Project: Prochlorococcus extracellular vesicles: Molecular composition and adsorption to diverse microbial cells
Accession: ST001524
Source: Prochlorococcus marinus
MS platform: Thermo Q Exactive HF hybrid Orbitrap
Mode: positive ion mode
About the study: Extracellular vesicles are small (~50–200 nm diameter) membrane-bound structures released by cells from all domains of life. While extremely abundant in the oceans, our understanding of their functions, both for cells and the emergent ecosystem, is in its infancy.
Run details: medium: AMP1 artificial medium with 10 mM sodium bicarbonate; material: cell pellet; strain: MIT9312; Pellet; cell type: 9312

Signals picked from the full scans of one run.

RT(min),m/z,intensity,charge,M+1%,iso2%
1.77,794.471,8.0e4,-,-,-
1.77,306.181,6.9e4,-,-,-
1.77,214.109,6.5e4,-,-,-
1.77,228.124,6.0e4,-,-,-
1.79,336.326,8.2e4,-,-,-
1.79,352.201,7.6e4,-,-,-
1.80,343.111,1.8e5,-,-,-
1.80,423.183,1.6e5,-,-,-
1.80,141.085,6.9e4,-,-,-
1.82,342.249,6.1e4,-,-,-
1.83,305.132,2.9e5,-,-,-
1.83,362.987,2.5e5,2,49,-
1.83,434.032,2.4e5,-,-,-
1.83,433.781,2.3e5,2,79,-
1.83,179.064,1.2e5,-,-,-
1.83,444.271,1.1e5,-,-,-
1.83,391.745,1.1e5,-,-,-
1.83,395.242,1.0e5,-,-,-
1.83,391.494,9.4e4,-,-,-
1.83,165.071,8.2e4,-,-,-
1.83,172.072,5.8e4,-,-,-
1.85,371.281,7.1e5,2,54,-
1.85,885.552,6.7e5,1,62,20
1.85,591.261,4.6e5,1,39,-
1.85,385.296,4.3e5,2,49,-
1.85,483.647,4.2e5,3,74,-
1.85,708.513,3.9e5,1,56,-
1.85,327.080,3.8e5,1,16,-
1.85,766.516,3.6e5,1,59,26
1.85,427.264,2.7e5,3,95,-
1.85,372.279,2.5e5,2,52,-
1.85,363.238,2.4e5,-,-,-
1.85,870.432,2.0e5,1,55,-
1.85,578.039,1.6e5,-,-,-
1.85,386.295,1.4e5,-,-,-
1.85,405.274,1.4e5,-,-,-
1.85,684.203,1.4e5,-,-,-
1.85,724.967,1.3e5,-,-,-
1.85,521.658,1.3e5,3,78,-
1.85,405.524,1.2e5,-,-,-
1.85,512.870,1.2e5,-,-,-
1.85,503.886,1.0e5,-,-,-
1.85,613.229,9.9e4,-,-,-
1.85,868.545,8.4e4,-,-,-
1.85,539.448,5.8e4,-,-,-
1.87,389.254,6.3e5,3,80,-
1.87,535.430,5.7e5,-,-,-
1.87,362.298,4.9e5,2,48,-
1.87,685.436,4.8e5,1,42,-
1.87,376.313,4.3e5,2,53,-
1.87,890.516,3.4e5,-,-,-
1.87,498.804,3.0e5,2,73,-
1.87,732.469,3.0e5,1,39,-
1.87,445.636,2.8e5,3,76,-
1.87,583.377,2.8e5,2,68,-
1.87,750.407,2.8e5,1,44,59
1.87,554.442,2.7e5,-,-,-
1.87,698.499,2.7e5,1,39,-
1.87,551.425,2.4e5,-,-,-
1.87,670.468,2.3e5,1,50,-
1.87,628.194,2.1e5,1,50,-
1.87,334.479,2.0e5,-,-,-
1.87,741.555,1.6e5,1,39,-
1.87,884.444,1.6e5,1,40,-
1.87,702.214,1.4e5,1,64,52
1.87,334.730,1.3e5,-,-,-
1.87,332.871,1.3e5,-,-,-
1.87,640.393,1.3e5,-,-,-
1.87,723.589,1.2e5,-,-,-
1.87,540.363,1.1e5,-,-,-
1.87,292.192,1.1e5,-,-,-
1.87,758.222,1.1e5,-,-,-
1.87,582.473,1.1e5,-,-,-
1.87,419.314,8.7e4,-,-,-
1.87,751.618,8.4e4,-,-,-
1.87,586.437,8.0e4,-,-,-
1.87,610.184,7.9e4,-,-,-
1.87,746.510,7.6e4,-,-,-
1.87,726.464,7.4e4,-,-,-
1.87,444.375,6.4e4,-,-,-
1.88,416.228,6.5e5,1,22,-
1.88,452.337,5.0e5,1,29,-
1.88,889.511,3.2e5,-,-,-
1.88,554.176,2.0e5,-,-,-
1.88,441.788,9.3e4,-,-,-
1.88,95.044,5.8e4,-,-,-
1.90,531.391,4.9e5,1,31,-
1.90,149.023,4.3e5,-,-,-
1.90,293.095,3.7e5,-,-,-
1.90,190.050,2.9e5,-,-,-
1.90,662.470,2.1e5,-,-,-
1.90,760.520,1.6e5,-,-,-
1.90,566.436,1.1e5,-,-,-
1.90,759.522,1.1e5,-,-,-
1.90,867.542,9.5e4,-,-,-
1.90,774.534,8.9e4,-,-,-
1.91,568.427,6.6e5,1,46,12
1.91,702.413,3.4e5,-,-,-
1.91,413.266,3.2e5,1,25,-
1.91,429.240,2.1e5,-,-,-
